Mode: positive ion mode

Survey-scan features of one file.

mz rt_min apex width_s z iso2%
355.278 16.57 2.5e1 5 - -
541.559 16.57 2.4e1 6 - -
607.587 16.57 7.5e1 8 - -
624.640 16.57 7.3e1 6 - -
406.334 16.57 6.8e1 8 - -
611.178 16.57 4.8e1 8 - -
521.477 16.57 3.0e1 6 - -
533.485 16.57 2.7e1 6 - -
136.024 16.57 2.4e1 5 - -
139.985 16.57 1.8e1 4 - -
553.543 16.58 5.3e1 11 - -
589.554 16.58 5.1e1 5 - -
146.981 16.58 4.4e1 20 - -
612.182 16.58 4.3e1 5 - -
669.602 16.58 2.2e1 5 - -
186.149 16.58 1.9e1 15 - -
619.437 16.58 1.9e1 4 - -
550.537 16.59 8.0e1 8 - -
623.621 16.59 5.1e1 9 - -
692.686 16.59 5.1e1 7 - -
624.193 16.59 4.6e1 5 - -
645.609 16.59 4.2e1 27 - -
539.538 16.59 4.2e1 8 - -
714.681 16.59 3.9e1 8 - -
613.531 16.59 3.2e1 2 - -
718.705 16.59 3.1e1 4 - -
518.470 16.59 2.8e1 4 - -
728.694 16.59 2.4e1 3 - -
626.193 16.59 1.8e1 6 - -
610.612 16.60 7.7e1 10 - -
607.597 16.60 6.9e1 5 - -
577.551 16.60 6.1e1 11 - -
591.565 16.60 5.5e1 4 - -
611.630 16.60 4.3e1 8 - -
566.882 16.60 3.6e1 7 - -
598.510 16.60 2.8e1 6 - -
641.558 16.60 2.2e1 4 - -
593.580 16.61 6.6e1 3 - -
664.677 16.61 6.6e1 5 - -
522.496 16.61 6.3e1 6 - -
656.607 16.61 6.0e1 3 - -
663.649 16.61 4.3e1 9 - -
559.496 16.61 3.4e1 4 - -
662.659 16.62 8.0e1 12 - -
510.495 16.62 5.5e1 4 - -
628.585 16.62 5.2e1 12 - -
642.597 16.62 4.9e1 6 - -
631.598 16.62 4.5e1 11 - -
563.535 16.62 4.4e1 4 - -
682.657 16.62 4.0e1 4 - -
532.472 16.62 4.0e1 10 - -
558.496 16.62 3.6e1 6 - -
147.936 16.62 2.1e1 4 - -
537.912 16.62 2.0e1 8 - -
674.657 16.62 6.2e1 6 - -
362.928 16.62 6.0e1 16 - -
589.545 16.62 4.7e1 5 - -
700.662 16.62 4.3e1 10 - -
506.468 16.62 3.3e1 6 - -
326.883 16.62 2.1e1 3 - -
466.433 16.62 2.1e1 4 - -
621.616 16.63 5.9e1 15 - -
529.415 16.63 5.4e1 4 - -
441.349 16.63 4.7e1 5 - -
480.451 16.63 3.4e1 13 - -
103.954 16.63 1.8e1 4 - -
588.554 16.64 6.3e1 5 - -
353.300 16.64 5.0e1 3 - -
686.652 16.64 4.9e1 2 - -
587.528 16.64 3.9e1 3 - -
498.898 16.64 3.5e1 4 - -
634.879 16.64 2.9e1 5 - -
401.943 16.64 2.1e1 10 - -
678.679 16.65 6.4e1 11 - -
397.320 16.65 6.4e1 10 - -
510.500 16.65 5.7e1 3 - -
670.611 16.65 4.8e1 4 - -
539.527 16.65 4.6e1 9 - -
699.636 16.65 3.6e1 4 - -
494.473 16.65 3.5e1 3 - -
575.402 16.65 2.3e1 4 - -
661.483 16.65 1.6e1 4 - -
562.526 16.66 7.8e1 8 - -
652.660 16.66 6.9e1 11 - -
577.535 16.66 5.0e1 5 - -
642.586 16.67 5.4e1 16 - -
556.564 16.67 4.3e1 6 - -
397.330 16.67 3.9e1 9 - -
672.643 16.67 3.9e1 4 - -
444.338 16.67 1.7e1 5 - -
170.097 16.67 1.7e1 8 - -
279.161 16.68 4.9e1 2 - -
649.640 16.68 4.7e1 4 - -
730.717 16.68 3.4e1 4 - -
521.483 16.68 2.9e1 3 - -
136.020 16.68 2.0e1 12 - -
692.701 16.68 5.2e1 6 - -
678.689 16.68 4.7e1 3 - -
597.606 16.68 4.2e1 4 - -
702.868 16.68 2.9e1 9 - -
313.246 16.68 1.7e1 2 - -
524.515 16.69 7.9e1 11 - -
630.591 16.69 7.4e1 18 - -
783.578 16.69 6.6e1 3 - -
563.528 16.69 5.2e1 4 - -
698.651 16.69 3.9e1 6 - -
530.454 16.69 2.8e1 5 - -
543.449 16.69 2.7e1 5 - -
619.453 16.69 1.8e1 4 - -
664.667 16.70 7.2e1 6 - -
602.568 16.70 6.8e1 8 - -
676.661 16.70 6.6e1 13 - -
603.562 16.70 5.5e1 7 - -
570.592 16.70 3.9e1 6 - -
147.934 16.70 2.0e1 7 - -
536.520 16.71 7.5e1 3 - -
567.562 16.71 5.3e1 7 - -
643.595 16.71 3.7e1 4 - -
572.503 16.71 3.4e1 3 - -
717.701 16.71 2.8e1 12 - -
533.484 16.71 2.8e1 4 - -
610.204 16.71 2.8e1 5 - -
530.464 16.71 2.4e1 8 - -
341.268 16.71 2.3e1 11 - -
470.471 16.71 2.1e1 5 - -
486.496 16.71 1.7e1 7 - -
591.563 16.72 6.0e1 3 - -
583.597 16.72 4.0e1 11 - -
584.606 16.72 3.9e1 4 - -
556.575 16.72 3.3e1 3 - -
469.923 16.72 2.8e1 3 - -
471.333 16.72 2.7e1 11 - -
470.464 16.72 2.0e1 7 - -
537.924 16.72 1.7e1 6 - -
538.536 16.73 8.4e1 6 - -
609.610 16.73 6.6e1 10 - -
526.520 16.73 6.4e1 5 - -
560.518 16.73 5.9e1 13 - -
688.669 16.73 5.3e1 13 - -
362.932 16.73 5.1e1 8 - -
436.364 16.73 2.4e1 6 - -
782.728 16.73 1.7e1 3 - -
565.545 16.73 5.5e1 3 - -
520.493 16.73 4.5e1 6 - -
657.606 16.73 3.4e1 6 - -
685.436 16.73 2.4e1 8 - -
492.459 16.73 2.2e1 3 - -
690.693 16.74 5.5e1 5 - -
496.484 16.74 5.1e1 15 - -
631.584 16.74 4.5e1 5 - -
129.988 16.74 3.3e1 11 - -
544.475 16.74 3.2e1 5 - -
407.325 16.74 2.2e1 4 - -
711.680 16.74 2.2e1 6 - -
577.543 16.75 5.3e1 9 - -
609.618 16.75 5.2e1 3 - -
694.725 16.75 2.7e1 5 - -
715.697 16.75 2.5e1 5 - -
102.087 16.75 2.5e1 6 - -
149.935 16.75 2.1e1 7 - -
583.484 16.75 1.9e1 3 - -
503.432 16.75 1.9e1 3 - -
430.919 16.76 7.9e1 5 - -
628.568 16.76 5.2e1 4 - -
615.543 16.76 4.4e1 3 - -
566.891 16.76 3.3e1 5 - -
605.897 16.76 2.9e1 7 - -
511.491 16.76 2.7e1 5 - -
611.522 16.76 1.9e1 4 - -
401.287 16.76 1.7e1 5 - -
663.660 16.77 4.9e1 7 - -
539.543 16.77 3.7e1 6 - -
482.466 16.77 3.3e1 5 - -
484.489 16.77 3.3e1 3 - -
726.693 16.77 3.0e1 10 - -
537.905 16.77 2.6e1 8 - -
530.829 16.77 1.6e1 3 - -
430.912 16.78 7.9e1 13 - -
553.543 16.78 5.9e1 4 - -
598.627 16.78 3.4e1 4 - -
687.639 16.78 2.8e1 3 - -
714.689 16.78 2.7e1 3 - -
103.956 16.78 2.3e1 5 - -
858.195 16.78 1.7e1 3 - -
537.514 16.79 4.4e1 6 - -
720.724 16.79 3.0e1 4 - -
760.757 16.79 1.8e1 7 - -
438.397 16.79 1.7e1 5 - -
562.535 16.79 8.9e1 9 - -
536.518 16.79 8.1e1 6 - -
607.595 16.79 7.1e1 6 - -
605.572 16.79 6.6e1 12 - -
522.500 16.79 6.2e1 5 - -
629.581 16.79 4.4e1 6 - -
855.197 16.79 4.2e1 5 1 78
754.710 16.79 1.9e1 6 - -
497.490 16.79 1.8e1 3 - -
468.457 16.79 1.7e1 7 - -
581.583 16.80 6.2e1 8 - -
637.631 16.80 4.8e1 7 - -
